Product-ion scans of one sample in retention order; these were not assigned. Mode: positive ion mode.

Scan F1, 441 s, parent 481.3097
89.0600 | 17; 133.0869 | 24; 177.1123 | 6; 239.2346 | 9; 283.2631 | 99; 284.2659 | 20; 285.2722 | 5; 479.3445 | 5; 481.3088 | 100

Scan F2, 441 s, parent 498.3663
95.0870 | 5; 133.0861 | 7; 210.1161 | 4; 239.2338 | 4; 254.1440 | 4; 283.2628 | 100; 284.2653 | 19

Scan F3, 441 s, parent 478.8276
89.0594 | 14; 133.0858 | 18; 177.1150 | 8; 283.2631 | 100; 284.2656 | 16

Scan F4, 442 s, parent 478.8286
89.0566 | 4; 133.0853 | 8; 177.1136 | 5; 188.1114 | 5; 239.2394 | 6; 251.0775 | 5; 283.2641 | 100; 284.2643 | 7

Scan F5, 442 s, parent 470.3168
89.0595 | 8; 131.0726 | 4; 133.0858 | 5; 166.0894 | 4; 205.1827 | 5; 221.1347 | 4; 222.1153 | 5; 222.2315 | 5; 232.1257 | 6; 239.2390 | 5; 282.7874 | 6; 283.2632 | 100; 284.2687 | 15; 292.2395 | 4; 329.2505 | 5; 333.1952 | 4; 341.2109 | 5; 354.7561 | 5

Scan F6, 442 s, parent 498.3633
89.0599 | 6; 133.0876 | 8; 239.2326 | 6; 283.2637 | 100; 284.2677 | 14; 492.3315 | 6

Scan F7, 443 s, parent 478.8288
89.0600 | 8; 133.0853 | 11; 239.2357 | 7; 283.2631 | 100; 284.2697 | 15; 470.3160 | 5

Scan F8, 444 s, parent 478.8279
89.0572 | 8; 133.0868 | 14; 166.0886 | 5; 177.1122 | 6; 221.1351 | 5; 255.2267 | 4; 283.2633 | 100; 284.2656 | 13; 470.3160 | 5

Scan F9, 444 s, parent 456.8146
89.0593 | 7; 90.0677 | 6; 133.0844 | 11; 152.0611 | 5; 177.1214 | 6; 181.0437 | 5; 189.0478 | 7; 199.1645 | 4; 239.2354 | 6; 262.1290 | 7; 268.2263 | 5; 271.1296 | 5; 283.2631 | 100; 284.2624 | 19; 285.2665 | 5; 365.1439 | 9; 453.3233 | 5; 454.3366 | 6

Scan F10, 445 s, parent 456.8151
89.0580 | 13; 133.0885 | 38; 189.0418 | 15; 207.0567 | 10; 218.1136 | 12; 219.1141 | 10; 233.0676 | 15; 236.1461 | 9; 240.1059 | 13; 249.0163 | 11; 283.2629 | 100; 284.2688 | 24; 324.2059 | 15; 371.2295 | 11; 431.2568 | 12; 434.2834 | 14; 448.8191 | 11; 454.6769 | 11

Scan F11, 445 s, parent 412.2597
107.0453 | 7; 109.1023 | 6; 133.0849 | 11; 152.0583 | 7; 174.0698 | 5; 177.1211 | 8; 181.0383 | 8; 189.0409 | 7; 207.0483 | 6; 215.0549 | 5; 218.0960 | 12; 248.1063 | 6; 249.1190 | 6; 277.0955 | 5; 283.2653 | 45; 325.1233 | 6; 390.7475 | 6; 412.2615 | 100

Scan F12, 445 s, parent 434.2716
81.0741 | 5; 98.9851 | 22; 144.0710 | 4; 161.0640 | 5; 207.0556 | 8; 218.1027 | 11; 235.2380 | 10; 240.1175 | 5; 277.1115 | 4; 283.2621 | 42; 284.2732 | 7; 324.2173 | 8; 346.2298 | 9; 377.2633 | 7; 380.1770 | 4; 396.2314 | 4; 432.2907 | 5; 434.2740 | 100

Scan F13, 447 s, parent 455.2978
109.0990 | 6; 129.0686 | 6; 151.0382 | 9; 174.0773 | 14; 176.0341 | 8; 181.9980 | 7; 218.0969 | 8; 237.1253 | 9; 242.8459 | 5; 262.1342 | 7; 271.1575 | 8; 283.2743 | 9; 303.1645 | 6; 335.1489 | 7; 385.1653 | 5; 413.2657 | 7; 437.3453 | 6; 455.2945 | 100

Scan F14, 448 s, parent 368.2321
152.0635 | 6; 161.0671 | 4; 163.0257 | 6; 172.0326 | 3; 174.0717 | 18; 196.0850 | 10; 225.0650 | 4; 227.0838 | 4; 233.0662 | 4; 251.0863 | 7; 261.1492 | 5; 277.0995 | 5; 283.2620 | 22; 284.2661 | 5; 308.2886 | 4; 319.9870 | 6; 347.2083 | 4; 368.2314 | 100

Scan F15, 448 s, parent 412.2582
97.0620 | 7; 133.0870 | 7; 154.0748 | 6; 161.0676 | 9; 189.0351 | 7; 196.0866 | 8; 196.1472 | 11; 204.9726 | 9; 218.0966 | 6; 233.0669 | 7; 277.0927 | 16; 283.2652 | 36; 284.1369 | 6; 285.2668 | 8; 301.1341 | 6; 390.2416 | 8; 410.4780 | 10; 412.2570 | 100

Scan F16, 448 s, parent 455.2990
143.1087 | 16; 171.0044 | 8; 199.1595 | 10; 210.1242 | 10; 242.1433 | 9; 263.0580 | 7; 271.1637 | 8; 273.1490 | 7; 283.2613 | 8; 293.1806 | 7; 298.1094 | 11; 324.2095 | 9; 395.7401 | 8; 396.2299 | 11; 402.2116 | 7; 434.3139 | 9; 438.2515 | 10; 455.2994 | 100

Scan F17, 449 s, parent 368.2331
76.0413 | 3; 79.0594 | 2; 133.0876 | 2; 163.0275 | 3; 174.0738 | 5; 189.0456 | 5; 196.0941 | 4; 197.0960 | 3; 205.0887 | 2; 207.0528 | 2; 218.0996 | 3; 221.1007 | 3; 233.0707 | 2; 251.0761 | 7; 277.0983 | 5; 283.2650 | 7; 323.1057 | 2; 368.2315 | 100

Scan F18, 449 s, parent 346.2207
93.8596 | 9; 129.0392 | 7; 149.0267 | 4; 172.9878 | 5; 174.0592 | 7; 181.0403 | 5; 183.0775 | 8; 189.0503 | 7; 196.0856 | 12; 205.0930 | 5; 207.0505 | 7; 227.1107 | 12; 251.0695 | 12; 280.1818 | 6; 281.0945 | 5; 283.2648 | 13; 298.1748 | 4; 346.2186 | 100

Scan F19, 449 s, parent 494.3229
87.0463 | 10; 155.0991 | 15; 177.1136 | 18; 196.0769 | 11; 205.0252 | 13; 255.2306 | 16; 283.2639 | 100; 284.2635 | 19; 309.2765 | 32; 310.2795 | 22; 317.2861 | 9; 341.1783 | 9; 394.1841 | 10; 441.3756 | 13; 479.4021 | 8; 491.3043 | 26; 492.2632 | 8; 494.3166 | 47

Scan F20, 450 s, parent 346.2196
101.0735 | 4; 144.9939 | 5; 148.0537 | 4; 153.0642 | 4; 161.0652 | 8; 163.0249 | 6; 174.0758 | 3; 218.0983 | 6; 227.0963 | 4; 233.0661 | 12; 251.0846 | 10; 258.1633 | 4; 277.0930 | 11; 283.2630 | 12; 303.1899 | 4; 321.1226 | 12; 327.2115 | 4; 346.2210 | 100

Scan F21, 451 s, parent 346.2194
97.1015 | 3; 139.0514 | 6; 145.0159 | 4; 152.0597 | 3; 160.0583 | 3; 175.0880 | 3; 196.0863 | 5; 205.0884 | 3; 207.0555 | 14; 227.1061 | 6; 233.0607 | 4; 277.1085 | 4; 283.2651 | 13; 284.2724 | 4; 299.3580 | 3; 321.1164 | 8; 324.2036 | 6; 346.2206 | 100

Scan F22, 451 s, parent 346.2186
135.0715 | 3; 142.9973 | 4; 152.0596 | 4; 156.1351 | 4; 161.0674 | 7; 184.0947 | 4; 205.0940 | 7; 207.0560 | 8; 227.1037 | 7; 231.0959 | 4; 233.0619 | 4; 251.0918 | 4; 277.0966 | 9; 283.2606 | 23; 284.2670 | 6; 321.1254 | 5; 330.0742 | 4; 346.2206 | 100

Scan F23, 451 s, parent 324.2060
123.1154 | 4; 145.0163 | 7; 161.0654 | 4; 163.0266 | 4; 183.0816 | 4; 196.0846 | 10; 205.0923 | 21; 207.0531 | 8; 217.1064 | 5; 225.0639 | 7; 233.0686 | 8; 251.0806 | 14; 277.1045 | 6; 278.8421 | 4; 283.2637 | 25; 284.2744 | 8; 295.1948 | 4; 324.2065 | 100

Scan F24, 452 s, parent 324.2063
163.0277 | 6; 167.0204 | 4; 174.0725 | 5; 183.0782 | 7; 189.0454 | 11; 196.0905 | 8; 205.0944 | 13; 207.0513 | 20; 225.2185 | 6; 233.0730 | 13; 234.0757 | 7; 251.0758 | 9; 277.0970 | 7; 278.0883 | 4; 283.2653 | 30; 284.2680 | 6; 309.1896 | 4; 324.2068 | 100

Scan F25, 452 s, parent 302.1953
82.9442 | 6; 85.1011 | 5; 133.0157 | 4; 145.0200 | 6; 152.0547 | 5; 162.9106 | 5; 183.0858 | 5; 206.9080 | 4; 207.0499 | 12; 233.0699 | 6; 251.0822 | 14; 277.1028 | 5; 280.1561 | 7; 283.2605 | 18; 285.2684 | 7; 300.1495 | 6; 300.3411 | 6; 302.1930 | 100

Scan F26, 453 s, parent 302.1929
107.0848 | 4; 118.9995 | 4; 139.0434 | 5; 160.0589 | 5; 163.0313 | 8; 174.0708 | 9; 183.0767 | 21; 184.0859 | 5; 185.0778 | 4; 233.0638 | 6; 250.9734 | 4; 251.0786 | 7; 277.0933 | 8; 283.1739 | 8; 283.2633 | 9; 284.2982 | 4; 286.2707 | 5; 302.1936 | 100

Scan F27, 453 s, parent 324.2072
174.0696 | 9; 183.0786 | 4; 196.0838 | 4; 205.0877 | 16; 207.0593 | 8; 221.1165 | 4; 225.0641 | 4; 233.0617 | 4; 249.0700 | 4; 251.0847 | 7; 256.8781 | 3; 263.2806 | 5; 277.0976 | 14; 278.0993 | 4; 283.2660 | 17; 303.9483 | 4; 321.1305 | 3; 324.2078 | 100

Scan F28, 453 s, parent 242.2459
88.9007 | 10; 128.0625 | 7; 150.9738 | 6; 176.8985 | 7; 192.9107 | 5; 206.8775 | 5; 207.0472 | 6; 214.9084 | 6; 224.1686 | 5; 242.2481 | 100

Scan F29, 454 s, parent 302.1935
126.0444 | 12; 144.9783 | 11; 161.0708 | 19; 174.0824 | 12; 183.0800 | 31; 189.0416 | 11; 201.1208 | 7; 203.0602 | 8; 204.1221 | 19; 207.0443 | 17; 233.0665 | 25; 251.0814 | 36; 259.0739 | 11; 277.1028 | 8; 278.1012 | 8; 283.2666 | 30; 284.2681 | 25; 302.1933 | 100

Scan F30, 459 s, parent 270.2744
95.0837 | 51; 113.1329 | 94; 160.9888 | 100; 169.1941 | 86; 170.0494 | 83; 198.0401 | 54; 212.9675 | 77; 224.8842 | 83; 253.1080 | 77; 253.1941 | 69

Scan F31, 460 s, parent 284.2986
82.0781 | 13; 87.0431 | 15; 97.1015 | 16; 101.0631 | 13; 127.1160 | 16; 161.0806 | 23; 191.1847 | 15; 195.1747 | 13; 241.2791 | 23; 242.2440 | 16; 247.2385 | 18; 259.0600 | 13; 265.2670 | 20; 282.2723 | 15; 284.2950 | 100

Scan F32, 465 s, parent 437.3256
82.0728 | 1; 93.0708 | 1; 98.9833 | 7; 127.1477 | 1; 155.0881 | 1; 174.9912 | 1; 178.8764 | 1; 182.9749 | 1; 214.9994 | 1; 236.2359 | 2; 267.1844 | 2; 315.2593 | 2; 336.1470 | 2; 349.8246 | 1; 415.7465 | 1; 422.0932 | 1; 435.2979 | 1; 437.3232 | 100

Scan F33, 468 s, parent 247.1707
107.0633 | 7; 117.9648 | 9; 124.0879 | 100; 125.0906 | 12; 126.0224 | 5; 126.0432 | 6; 149.0843 | 5; 167.0224 | 9; 185.1384 | 8; 189.0033 | 5; 194.1357 | 9; 203.1466 | 7; 206.1465 | 7; 211.0447 | 8; 212.1424 | 17; 215.1414 | 9; 221.1514 | 35; 247.1686 | 23

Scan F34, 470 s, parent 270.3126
95.0862 | 6; 123.1178 | 6; 135.1193 | 7; 158.8908 | 5; 225.1083 | 9; 230.2523 | 12; 270.3153 | 100

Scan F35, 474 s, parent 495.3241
87.0435 | 4; 89.0605 | 15; 131.0714 | 4; 133.0877 | 11; 155.1015 | 6; 177.1141 | 10; 221.1407 | 7; 267.2653 | 4; 311.2943 | 91; 312.3007 | 20; 313.3040 | 4; 492.3153 | 7; 492.8141 | 6; 495.3210 | 100

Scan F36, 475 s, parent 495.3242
87.0444 | 5; 89.0607 | 13; 133.0870 | 13; 155.1008 | 2; 175.0950 | 2; 177.1162 | 5; 221.1372 | 4; 311.2953 | 55; 312.2969 | 10; 492.3112 | 10; 492.8187 | 7; 495.3236 | 100

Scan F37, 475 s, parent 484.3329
83.0863 | 5; 89.0583 | 8; 97.1068 | 5; 111.1137 | 6; 138.0607 | 6; 144.0760 | 4; 177.1123 | 15; 188.1141 | 6; 227.2040 | 7; 267.2701 | 7; 311.2369 | 5; 311.2941 | 100; 312.2959 | 20; 314.3328 | 4; 351.2053 | 5; 471.2843 | 6; 481.2595 | 11; 484.3272 | 11

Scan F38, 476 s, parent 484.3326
89.0585 | 14; 133.0830 | 6; 144.0764 | 7; 145.0697 | 4; 151.1526 | 7; 166.0948 | 4; 169.0542 | 4; 177.1147 | 5; 188.1108 | 7; 267.2747 | 9; 311.2578 | 8; 311.2946 | 100; 312.2924 | 17; 453.7459 | 4; 464.2921 | 4; 481.2505 | 6; 481.8017 | 5; 482.2640 | 5

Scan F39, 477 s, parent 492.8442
85.1030 | 4; 89.0609 | 9; 113.1363 | 5; 133.0660 | 6; 133.0862 | 10; 161.0759 | 4; 174.0729 | 8; 177.1131 | 10; 207.0544 | 4; 251.0834 | 6; 267.2633 | 6; 311.2240 | 5; 311.2932 | 100; 312.2984 | 20; 484.3391 | 5

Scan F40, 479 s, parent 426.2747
89.0589 | 7; 96.0976 | 7; 133.0872 | 6; 161.0626 | 7; 180.9547 | 5; 189.0410 | 9; 196.0879 | 11; 197.0908 | 5; 207.0570 | 6; 233.0700 | 11; 240.1130 | 5; 251.0786 | 9; 277.0933 | 7; 311.2988 | 25; 312.2981 | 7; 353.2210 | 7; 360.2333 | 8; 426.2764 | 100

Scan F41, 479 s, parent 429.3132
89.0599 | 23; 95.0864 | 15; 133.0843 | 27; 146.0412 | 13; 155.0985 | 24; 163.0285 | 13; 177.1157 | 32; 189.0445 | 30; 267.2643 | 24; 277.0937 | 24; 311.2969 | 81; 312.2985 | 39; 383.2459 | 14; 404.2644 | 15; 426.2694 | 30; 426.7762 | 100; 427.2705 | 41; 427.7768 | 20

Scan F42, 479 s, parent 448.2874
89.0630 | 4; 152.0600 | 5; 161.0664 | 7; 174.0727 | 8; 177.1147 | 5; 189.0425 | 4; 196.0917 | 5; 197.0970 | 4; 207.0567 | 6; 233.0673 | 9; 240.1133 | 7; 277.0960 | 6; 311.2941 | 24; 321.1211 | 6; 360.2456 | 5; 365.1456 | 5; 409.1814 | 5; 448.2894 | 100

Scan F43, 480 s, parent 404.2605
87.0448 | 5; 122.0001 | 7; 125.0356 | 6; 125.9537 | 4; 139.0564 | 10; 181.0388 | 8; 189.0427 | 6; 207.0500 | 4; 218.0948 | 10; 221.1458 | 9; 233.0734 | 4; 250.1036 | 5; 259.0911 | 6; 277.0949 | 4; 311.2996 | 30; 312.3134 | 6; 321.1080 | 5; 404.2603 | 100

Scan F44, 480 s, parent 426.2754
139.0513 | 3; 161.0650 | 3; 163.0255 | 3; 174.0771 | 4; 196.0855 | 5; 218.1069 | 3; 233.0688 | 7; 240.1052 | 2; 251.0786 | 4; 277.0998 | 5; 284.1371 | 5; 293.1443 | 3; 311.2990 | 8; 321.1228 | 3; 360.7446 | 3; 365.1561 | 3; 424.4864 | 2; 426.2757 | 100

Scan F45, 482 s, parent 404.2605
145.0175 | 9; 174.0751 | 5; 189.0430 | 3; 196.0866 | 16; 207.0516 | 2; 218.1009 | 4; 219.1047 | 7; 233.0722 | 5; 240.1113 | 3; 249.1184 | 4; 251.0824 | 6; 262.0201 | 2; 262.1332 | 4; 277.0958 | 4; 311.2946 | 11; 360.2453 | 3; 365.1551 | 3; 404.2608 | 100

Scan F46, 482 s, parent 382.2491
124.0924 | 3; 145.0181 | 5; 159.0624 | 3; 161.0584 | 3; 163.0286 | 4; 174.0724 | 15; 193.0354 | 3; 196.0875 | 5; 205.0926 | 4; 207.0539 | 4; 233.0735 | 6; 249.1203 | 8; 251.0825 | 9; 277.0962 | 7; 311.2938 | 12; 312.3019 | 4; 349.1498 | 4; 382.2482 | 100

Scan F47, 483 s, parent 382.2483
152.0540 | 3; 161.0666 | 3; 163.0276 | 4; 174.0729 | 6; 189.0435 | 5; 196.0880 | 11; 197.0962 | 5; 207.0512 | 3; 218.0981 | 4; 240.1185 | 5; 249.1163 | 6; 251.0812 | 8; 252.0788 | 3; 277.0907 | 4; 299.8549 | 2; 311.2939 | 11; 312.2910 | 4; 382.2491 | 100

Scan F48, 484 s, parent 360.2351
152.0573 | 3; 161.0654 | 3; 163.0281 | 3; 174.0727 | 6; 189.0420 | 3; 196.0838 | 3; 218.0977 | 2; 228.1101 | 3; 233.0709 | 2; 249.8708 | 2; 251.0791 | 2; 277.1001 | 4; 302.0016 | 2; 311.2936 | 7; 312.2988 | 4; 321.1256 | 3; 358.3716 | 3; 360.2357 | 100

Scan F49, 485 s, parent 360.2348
139.0545 | 3; 145.0172 | 3; 152.0613 | 2; 160.9220 | 2; 163.0302 | 2; 174.0721 | 7; 207.0546 | 5; 227.1050 | 4; 233.0637 | 3; 251.0817 | 3; 277.0911 | 3; 280.2623 | 2; 311.2968 | 11; 312.2991 | 2; 321.1178 | 2; 358.2818 | 3; 358.3694 | 2; 360.2355 | 100

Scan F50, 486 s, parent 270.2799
124.0851 | 13; 137.1028 | 10; 167.9991 | 8; 175.1494 | 6; 181.1007 | 7; 184.8822 | 8; 211.1673 | 8; 251.8936 | 6; 252.2714 | 7; 270.2808 | 100

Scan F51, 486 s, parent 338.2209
83.0834 | 3; 161.0647 | 4; 189.0363 | 2; 189.0570 | 2; 196.0884 | 5; 202.0478 | 1; 205.0933 | 3; 207.0559 | 5; 233.0734 | 4; 251.0503 | 3; 251.0762 | 2; 277.0961 | 5; 292.8374 | 3; 294.1982 | 2; 303.1102 | 2; 311.2936 | 14; 321.1238 | 2; 338.2222 | 100

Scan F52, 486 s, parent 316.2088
97.0998 | 3; 145.0162 | 4; 161.0631 | 9; 174.0793 | 4; 182.0747 | 4; 183.0792 | 21; 189.0481 | 7; 207.0549 | 12; 233.0668 | 3; 253.0881 | 2; 277.0944 | 6; 281.0458 | 3; 292.8397 | 2; 293.2238 | 4; 311.2950 | 8; 313.2726 | 3; 314.1896 | 3; 316.2076 | 100

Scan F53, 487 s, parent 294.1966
126.0458 | 8; 135.0488 | 10; 139.0500 | 21; 161.0664 | 35; 162.0678 | 10; 198.9904 | 5; 251.0822 | 6; 261.8228 | 11; 275.1914 | 6; 292.2983 | 10; 294.1950 | 100

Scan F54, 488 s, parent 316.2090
85.1014 | 2; 138.1353 | 2; 139.0518 | 7; 145.0172 | 8; 160.0995 | 2; 161.0662 | 3; 179.0461 | 3; 183.0766 | 8; 207.0577 | 10; 225.0633 | 4; 231.0580 | 2; 233.0735 | 4; 235.1112 | 2; 277.0968 | 11; 289.0559 | 4; 311.3004 | 8; 312.2986 | 2; 316.2091 | 100

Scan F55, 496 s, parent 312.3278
81.0697 | 8; 93.0382 | 3; 113.0952 | 4; 125.0973 | 4; 158.8900 | 4; 170.0956 | 3; 175.1492 | 3; 180.0738 | 3; 207.0346 | 3; 238.0733 | 3; 270.3177 | 3; 272.2935 | 5; 283.3438 | 4; 290.2910 | 4; 310.3034 | 3; 310.3322 | 3; 310.3633 | 4; 312.3289 | 100

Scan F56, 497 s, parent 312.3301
112.0040 | 9; 177.1622 | 7; 205.1086 | 8; 229.2309 | 5; 270.2952 | 6; 271.2763 | 5; 293.9012 | 9; 310.3141 | 8; 312.3284 | 100

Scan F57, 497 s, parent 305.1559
139.0185 | 6; 199.0960 | 11; 200.9109 | 10; 202.8904 | 9; 220.9045 | 14; 280.9067 | 7; 303.0981 | 8; 303.2303 | 5; 305.1594 | 100

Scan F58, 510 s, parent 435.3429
98.9846 | 100; 100.9938 | 8; 116.9954 | 22; 146.9812 | 6; 163.0754 | 8; 164.9836 | 7; 179.0024 | 6; 191.1062 | 6; 197.0112 | 10; 198.9910 | 6; 210.9912 | 11; 211.9012 | 7; 229.0020 | 9; 268.1748 | 7; 296.3026 | 8; 321.1374 | 9; 415.3210 | 7; 433.2961 | 21

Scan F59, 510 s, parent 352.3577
83.0716 | 10; 85.0992 | 11; 208.0612 | 8; 214.0066 | 14; 219.0185 | 16; 277.8592 | 10; 295.1929 | 11; 312.3243 | 9; 315.0859 | 6; 326.8163 | 7; 327.8647 | 8; 328.8698 | 6; 333.2634 | 11; 340.2606 | 7; 350.1576 | 8; 350.1886 | 7; 350.2307 | 7; 352.3537 | 100

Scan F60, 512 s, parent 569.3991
81.0310 | 5; 115.1112 | 10; 117.0918 | 9; 185.1231 | 5; 203.1293 | 5; 203.1645 | 6; 214.1561 | 6; 233.1819 | 7; 241.1929 | 5; 277.1013 | 7; 289.2382 | 6; 293.2054 | 8; 300.3097 | 8; 337.9872 | 5; 553.5173 | 5; 566.3289 | 6; 567.3959 | 5; 569.3987 | 100

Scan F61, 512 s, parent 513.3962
102.0701 | 13; 117.0967 | 9; 136.1189 | 9; 142.0282 | 8; 172.8062 | 15; 252.2705 | 10; 256.2377 | 11; 256.2628 | 10; 349.2528 | 8; 440.1646 | 13; 469.3194 | 11; 493.1718 | 8; 496.4647 | 25; 498.4181 | 11; 510.3155 | 13; 510.4200 | 11; 511.3621 | 100; 511.5139 | 12

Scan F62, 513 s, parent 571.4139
87.0471 | 7; 115.0751 | 8; 117.0919 | 8; 147.1177 | 8; 157.1191 | 9; 185.1333 | 8; 243.1728 | 5; 244.1707 | 5; 246.8401 | 5; 282.2802 | 7; 284.2973 | 6; 291.2166 | 5; 361.1722 | 6; 568.3962 | 7; 568.5758 | 12; 569.3243 | 7; 569.4009 | 100; 571.4188 | 11

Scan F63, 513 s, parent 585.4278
117.0923 | 10; 133.1019 | 8; 188.1507 | 11; 284.2696 | 8; 307.1323 | 8; 331.9683 | 13; 413.9711 | 8; 486.8880 | 10; 555.6162 | 8; 558.0146 | 20; 581.3708 | 8; 581.9105 | 10; 582.3649 | 14; 582.4021 | 19; 582.8952 | 35; 583.3845 | 15; 583.4150 | 42; 585.4335 | 100

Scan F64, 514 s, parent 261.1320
99.0826 | 5; 139.1147 | 7; 154.9237 | 5; 155.0108 | 12; 173.9816 | 4; 188.9972 | 5; 189.0951 | 12; 192.9545 | 8; 231.8665 | 6; 246.1051 | 6; 259.1210 | 7; 261.1336 | 100

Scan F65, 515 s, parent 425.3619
85.0949 | 9; 87.0448 | 7; 93.0705 | 8; 131.0883 | 7; 157.0980 | 12; 188.2215 | 7; 234.1439 | 8; 239.1396 | 9; 252.0481 | 6; 282.2911 | 7; 287.1675 | 10; 325.2019 | 7; 327.1461 | 16; 386.7356 | 9; 407.3298 | 7; 411.7820 | 10; 422.2841 | 5; 425.3567 | 100

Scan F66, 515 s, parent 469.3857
96.0906 | 6; 102.0894 | 7; 152.0588 | 6; 161.0648 | 7; 178.1645 | 6; 202.1649 | 6; 212.8479 | 6; 262.9536 | 7; 303.1570 | 7; 357.0156 | 7; 448.2305 | 6; 454.6801 | 6; 466.4935 | 7; 466.5358 | 23; 467.2530 | 7; 467.3074 | 12; 467.5327 | 13; 469.3858 | 100

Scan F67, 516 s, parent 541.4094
162.9121 | 45; 181.9541 | 48; 227.1990 | 46; 256.2656 | 100; 263.0814 | 58; 281.2970 | 49; 285.2754 | 43; 320.9856 | 52; 356.2492 | 43; 371.1699 | 45; 375.1893 | 52; 449.2837 | 49; 458.7003 | 51; 461.2752 | 40; 538.2740 | 49; 538.5588 | 60; 539.2101 | 52; 539.3274 | 52

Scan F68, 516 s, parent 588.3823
89.0565 | 7; 117.0911 | 7; 133.0842 | 7; 175.1220 | 7; 199.1727 | 12; 220.1303 | 6; 227.2017 | 100; 228.2062 | 11; 334.2419 | 6; 366.2362 | 6; 422.1192 | 6; 443.2543 | 6; 558.0217 | 7; 585.4477 | 7; 585.8916 | 7; 586.0613 | 10; 586.4383 | 14; 588.3864 | 27

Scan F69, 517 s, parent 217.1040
109.0752 | 4; 110.1289 | 5; 155.0919 | 8; 217.1055 | 100

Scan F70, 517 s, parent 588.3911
89.0599 | 14; 133.0832 | 10; 156.0934 | 8; 199.1728 | 7; 227.2019 | 53; 228.2027 | 16; 290.2137 | 11; 309.2788 | 10; 310.3206 | 8; 352.2464 | 8; 455.9853 | 10; 485.2807 | 7; 533.3506 | 8; 585.4309 | 33; 585.4835 | 12; 586.0516 | 8; 586.4160 | 17; 588.3892 | 100

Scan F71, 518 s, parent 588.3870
90.9773 | 4; 175.1316 | 4; 227.1985 | 42; 228.2029 | 6; 265.2504 | 5; 282.2868 | 4; 310.3144 | 5; 333.9854 | 4; 543.2267 | 4; 545.0380 | 4; 558.0160 | 8; 585.3742 | 9; 585.5043 | 4; 585.8885 | 14; 586.0424 | 4; 586.3754 | 8; 586.4136 | 8; 588.3839 | 100

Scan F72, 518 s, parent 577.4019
87.0461 | 23; 109.0326 | 15; 117.0590 | 11; 139.1118 | 11; 199.0903 | 10; 227.2004 | 100; 228.2050 | 24; 228.9296 | 13; 279.1870 | 11; 284.1701 | 13; 325.2716 | 10; 339.2516 | 11; 339.3255 | 45; 448.3534 | 11; 559.4560 | 16; 574.4037 | 11; 575.3456 | 19; 575.4283 | 15

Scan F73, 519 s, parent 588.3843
97.0996 | 5; 115.1122 | 7; 227.2015 | 61; 228.2019 | 13; 233.1567 | 5; 263.9490 | 5; 283.2630 | 6; 310.3068 | 6; 394.1962 | 6; 558.0146 | 11; 568.4910 | 5; 585.3845 | 16; 585.4911 | 6; 585.9076 | 20; 586.0494 | 18; 586.3632 | 6; 586.4081 | 20; 588.3866 | 100

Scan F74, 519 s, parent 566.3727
124.0746 | 10; 227.2011 | 100; 228.1988 | 23; 243.1446 | 12; 255.2361 | 11; 282.2773 | 28; 299.3121 | 11; 310.2645 | 10; 310.3150 | 22; 311.2837 | 15; 311.3158 | 11; 327.3453 | 16; 523.0001 | 10; 563.3408 | 13; 563.3722 | 19; 563.8794 | 21; 564.3958 | 20; 566.3714 | 53

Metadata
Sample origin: Homo sapiens
MS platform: maXis
Study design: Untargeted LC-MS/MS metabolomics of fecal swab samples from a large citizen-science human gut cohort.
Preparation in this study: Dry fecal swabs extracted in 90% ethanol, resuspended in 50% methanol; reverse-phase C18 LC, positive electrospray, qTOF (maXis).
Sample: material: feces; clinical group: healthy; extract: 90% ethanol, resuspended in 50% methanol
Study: AmericanGut3K dataset
Tags: Fecal
Accession: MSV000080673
